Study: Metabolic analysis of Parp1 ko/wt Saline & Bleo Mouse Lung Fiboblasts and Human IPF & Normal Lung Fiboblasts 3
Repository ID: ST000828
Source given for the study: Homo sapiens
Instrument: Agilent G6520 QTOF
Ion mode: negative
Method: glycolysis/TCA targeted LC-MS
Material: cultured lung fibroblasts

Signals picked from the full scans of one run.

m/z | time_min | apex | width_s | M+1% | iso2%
249.031 | 19.47 | 8.9e2 | 8 | - | -
255.819 | 19.47 | 7.6e2 | 10 | - | -
257.818 | 19.47 | 4.9e2 | 13 | - | -
433.292 | 19.49 | 6.6e2 | 24 | - | -
156.945 | 19.49 | 6.6e2 | 14 | - | -
257.921 | 19.52 | 8.7e2 | 12 | - | -
219.842 | 19.52 | 5.3e2 | 10 | - | -
311.911 | 19.54 | 5.8e2 | 8 | - | -
981.717 | 19.54 | 5.0e2 | 7 | - | -
325.016 | 19.54 | 4.4e2 | 17 | - | -
208.069 | 19.56 | 6.3e2 | 13 | - | -
176.985 | 19.56 | 6.0e2 | 26 | - | -
503.271 | 19.56 | 4.7e2 | 23 | - | -
121.034 | 19.59 | 5.6e2 | 11 | - | -
709.940 | 19.59 | 5.6e2 | 75 | - | -
196.975 | 19.61 | 8.3e2 | 10 | - | -
581.956 | 19.61 | 7.7e2 | 89 | - | -
223.022 | 19.61 | 4.7e2 | 12 | - | -
253.218 | 19.61 | 4.7e2 | 21 | - | -
366.885 | 19.62 | 5.8e2 | 8 | - | -
470.256 | 19.62 | 4.6e2 | 9 | - | -
335.901 | 19.64 | 5.7e2 | 4 | - | -
292.890 | 19.66 | 8.3e2 | 29 | - | -
116.929 | 19.66 | 5.2e2 | 15 | - | -
129.090 | 19.66 | 5.0e2 | 20 | - | -
192.956 | 19.66 | 4.8e2 | 11 | - | -
364.887 | 19.67 | 9.1e2 | 33 | - | -
489.279 | 19.67 | 7.3e2 | 22 | - | -
196.980 | 19.67 | 6.8e2 | 6 | - | -
379.987 | 19.67 | 5.7e2 | 19 | - | -
306.075 | 19.67 | 5.0e2 | 27 | - | -
281.247 | 19.69 | 8.5e2 | 49 | - | -
195.905 | 19.69 | 7.9e2 | 13 | - | -
305.020 | 19.71 | 1.0e3 | 17 | - | -
223.019 | 19.71 | 9.2e2 | 5 | - | -
935.967 | 19.71 | 8.8e2 | 4 | - | -
939.998 | 19.71 | 7.5e2 | 29 | - | -
311.907 | 19.71 | 6.6e2 | 32 | - | -
290.906 | 19.71 | 6.0e2 | 13 | - | -
1010.021 | 19.71 | 5.1e2 | 40 | - | -
255.819 | 19.71 | 4.8e2 | 26 | - | -
978.973 | 19.72 | 7.9e2 | 62 | - | -
337.893 | 19.72 | 5.8e2 | 18 | - | -
257.820 | 19.72 | 5.7e2 | 6 | - | -
310.906 | 19.72 | 5.3e2 | 8 | - | -
289.908 | 19.72 | 5.0e2 | 9 | - | -
961.001 | 19.74 | 5.9e2 | 7 | - | -
209.066 | 19.74 | 5.5e2 | 15 | - | -
142.021 | 19.74 | 4.9e2 | 18 | - | -
338.897 | 19.75 | 7.1e2 | 59 | - | -
176.044 | 19.79 | 8.4e2 | 17 | - | -
440.869 | 19.79 | 6.8e2 | 36 | - | -
121.030 | 19.79 | 6.7e2 | 19 | - | -
335.897 | 19.79 | 6.2e2 | 8 | - | -
196.904 | 19.79 | 5.7e2 | 10 | - | -
314.906 | 19.80 | 1.0e3 | 40 | - | -
199.170 | 19.80 | 5.7e2 | 14 | - | -
489.272 | 19.80 | 5.1e2 | 11 | - | -
396.864 | 19.84 | 1.0e3 | 36 | - | -
156.943 | 19.84 | 6.5e2 | 21 | - | -
350.858 | 19.84 | 4.5e2 | 20 | - | -
337.897 | 19.85 | 5.1e2 | 11 | - | -
263.047 | 19.87 | 4.4e2 | 20 | - | -
1063.019 | 19.89 | 8.7e2 | 58 | - | -
257.816 | 19.89 | 5.4e2 | 12 | - | -
1080.005 | 19.90 | 7.7e2 | 24 | - | -
335.903 | 19.90 | 6.0e2 | 17 | - | -
983.249 | 19.90 | 4.9e2 | 13 | - | -
167.978 | 19.94 | 7.0e2 | 15 | - | -
433.297 | 19.94 | 5.2e2 | 11 | - | -
274.879 | 19.94 | 5.1e2 | 17 | - | -
193.053 | 19.97 | 8.1e2 | 53 | - | -
284.265 | 19.99 | 8.2e2 | 14 | - | -
337.900 | 19.99 | 6.6e2 | 22 | - | -
171.137 | 20.00 | 7.4e2 | 37 | - | -
982.414 | 20.00 | 7.0e2 | 5 | - | -
208.072 | 20.00 | 5.9e2 | 55 | - | -
1034.986 | 20.02 | 4.6e2 | 32 | - | -
285.100 | 20.05 | 9.2e2 | 19 | - | -
115.075 | 20.05 | 8.4e2 | 39 | - | -
143.107 | 20.07 | 9.1e2 | 24 | - | -
241.215 | 20.07 | 8.6e2 | 33 | - | -
343.070 | 20.07 | 5.9e2 | 21 | - | -
314.903 | 20.09 | 9.2e2 | 8 | - | -
635.353 | 20.09 | 6.0e2 | 73 | - | -
474.839 | 20.09 | 5.7e2 | 7 | - | -
380.903 | 20.09 | 5.5e2 | 21 | - | -
198.955 | 20.09 | 5.2e2 | 14 | - | -
195.031 | 20.09 | 4.6e2 | 27 | - | -
426.018 | 20.10 | 7.9e2 | 15 | - | -
300.017 | 20.10 | 6.9e2 | 11 | - | -
299.004 | 20.12 | 7.2e2 | 17 | - | -
882.025 | 20.12 | 6.4e2 | 44 | - | -
116.967 | 20.12 | 6.1e2 | 17 | - | -
197.803 | 20.12 | 5.0e2 | 9 | - | -
195.904 | 20.12 | 4.8e2 | 24 | - | -
1010.010 | 20.12 | 4.4e2 | 13 | - | -
728.993 | 20.14 | 6.3e2 | 85 | - | -
196.902 | 20.14 | 6.3e2 | 17 | - | -
785.980 | 20.14 | 6.2e2 | 10 | - | -
281.250 | 20.14 | 5.7e2 | 14 | - | -
463.013 | 20.14 | 5.7e2 | 14 | - | -
503.273 | 20.14 | 5.3e2 | 53 | - | -
868.000 | 20.14 | 4.7e2 | 15 | - | -
350.859 | 20.14 | 4.6e2 | 8 | - | -
285.095 | 20.15 | 7.7e2 | 7 | - | -
257.816 | 20.15 | 5.9e2 | 13 | - | -
223.021 | 20.15 | 5.8e2 | 8 | - | -
329.920 | 20.15 | 5.3e2 | 46 | - | -
1005.968 | 20.17 | 9.1e2 | 52 | - | -
474.841 | 20.19 | 5.9e2 | 39 | - | -
517.035 | 20.19 | 5.1e2 | 22 | - | -
314.908 | 20.20 | 8.1e2 | 6 | - | -
1177.237 | 20.20 | 4.6e2 | 46 | - | -
227.198 | 20.22 | 5.9e2 | 13 | - | -
331.915 | 20.24 | 6.6e2 | 12 | - | -
372.968 | 20.24 | 6.1e2 | 18 | - | -
259.920 | 20.25 | 9.2e2 | 55 | - | -
489.279 | 20.25 | 6.5e2 | 26 | - | -
366.884 | 20.25 | 4.7e2 | 8 | - | -
285.100 | 20.27 | 8.4e2 | 20 | - | -
292.889 | 20.29 | 8.7e2 | 23 | - | -
284.268 | 20.29 | 8.6e2 | 26 | - | -
311.910 | 20.29 | 7.3e2 | 45 | - | -
1034.988 | 20.30 | 5.2e2 | 43 | - | -
195.811 | 20.30 | 5.0e2 | 21 | - | -
325.013 | 20.30 | 4.9e2 | 13 | - | -
171.136 | 20.33 | 1.0e3 | 12 | - | -
116.971 | 20.33 | 9.0e2 | 18 | - | -
255.821 | 20.33 | 5.4e2 | 29 | - | -
297.826 | 20.33 | 4.6e2 | 9 | - | -
1007.991 | 20.35 | 6.2e2 | 55 | - | -
196.904 | 20.35 | 4.8e2 | 12 | - | -
305.020 | 20.35 | 4.6e2 | 10 | - | -
121.031 | 20.38 | 6.4e2 | 13 | - | -
982.689 | 20.38 | 6.1e2 | 12 | - | -
331.920 | 20.38 | 6.0e2 | 12 | - | -
350.858 | 20.40 | 5.5e2 | 9 | - | -
156.943 | 20.40 | 4.4e2 | 13 | - | -
489.283 | 20.42 | 7.2e2 | 24 | - | -
1005.967 | 20.43 | 7.3e2 | 23 | - | -
284.265 | 20.43 | 7.3e2 | 11 | - | -
276.930 | 20.43 | 6.9e2 | 19 | - | -
227.201 | 20.43 | 4.8e2 | 11 | - | -
281.248 | 20.45 | 7.2e2 | 45 | - | -
257.926 | 20.47 | 9.8e2 | 8 | - | -
176.982 | 20.48 | 6.9e2 | 7 | - | -
305.023 | 20.48 | 6.8e2 | 7 | - | -
195.905 | 20.48 | 6.7e2 | 5 | - | -
1010.023 | 20.48 | 6.1e2 | 25 | - | -
306.073 | 20.50 | 6.6e2 | 22 | - | -
444.239 | 20.50 | 5.2e2 | 44 | - | -
287.910 | 20.52 | 9.8e2 | 74 | - | -
259.922 | 20.52 | 6.8e2 | 6 | - | -
989.004 | 20.53 | 4.7e2 | 6 | - | -
208.069 | 20.55 | 4.9e2 | 6 | - | -
285.097 | 20.57 | 9.3e2 | 43 | - | -
306.077 | 20.57 | 4.9e2 | 20 | - | -
959.978 | 20.58 | 1.0e3 | 28 | - | -
310.900 | 20.58 | 8.9e2 | 32 | - | -
364.889 | 20.58 | 8.2e2 | 37 | - | -
331.918 | 20.58 | 6.6e2 | 9 | - | -
186.974 | 20.58 | 4.8e2 | 6 | - | -
276.934 | 20.60 | 6.2e2 | 8 | - | -
227.199 | 20.60 | 4.5e2 | 6 | - | -
260.918 | 20.62 | 8.0e2 | 34 | - | -
433.296 | 20.62 | 7.6e2 | 29 | - | -
693.969 | 20.62 | 5.6e2 | 68 | - | -
130.088 | 20.62 | 5.1e2 | 8 | - | -
417.088 | 20.62 | 4.6e2 | 8 | - | -
187.095 | 20.63 | 4.6e2 | 5 | - | -
214.914 | 20.65 | 5.5e2 | 36 | - | -
982.299 | 20.67 | 6.8e2 | 8 | - | -
241.215 | 20.67 | 6.5e2 | 32 | - | -
223.021 | 20.67 | 5.1e2 | 18 | - | -
301.015 | 20.68 | 8.5e2 | 26 | - | -
196.903 | 20.68 | 5.3e2 | 29 | - | -
503.277 | 20.70 | 5.7e2 | 20 | - | -
193.053 | 20.72 | 8.8e2 | 47 | - | -
121.030 | 20.72 | 5.2e2 | 10 | - | -
635.354 | 20.72 | 5.1e2 | 28 | - | -
195.903 | 20.72 | 4.6e2 | 25 | - | -
253.215 | 20.72 | 4.4e2 | 4 | - | -
116.927 | 20.73 | 4.7e2 | 20 | - | -
372.969 | 20.75 | 4.9e2 | 18 | - | -
223.017 | 20.75 | 4.7e2 | 9 | - | -
331.915 | 20.77 | 7.8e2 | 11 | - | -
1063.024 | 20.77 | 6.4e2 | 22 | - | -
195.811 | 20.77 | 4.4e2 | 17 | - | -
176.983 | 20.78 | 5.9e2 | 11 | - | -
337.897 | 20.80 | 9.5e2 | 16 | - | -
310.902 | 20.80 | 7.3e2 | 20 | - | -
155.946 | 20.82 | 9.2e2 | 26 | - | -
325.013 | 20.82 | 4.8e2 | 7 | - | -
284.269 | 20.83 | 8.8e2 | 12 | - | -
208.071 | 20.83 | 6.6e2 | 6 | - | -
130.088 | 20.83 | 5.2e2 | 18 | - | -
489.275 | 20.87 | 6.8e2 | 12 | - | -
380.905 | 20.87 | 6.6e2 | 23 | - | -
192.955 | 20.87 | 4.8e2 | 10 | - | -
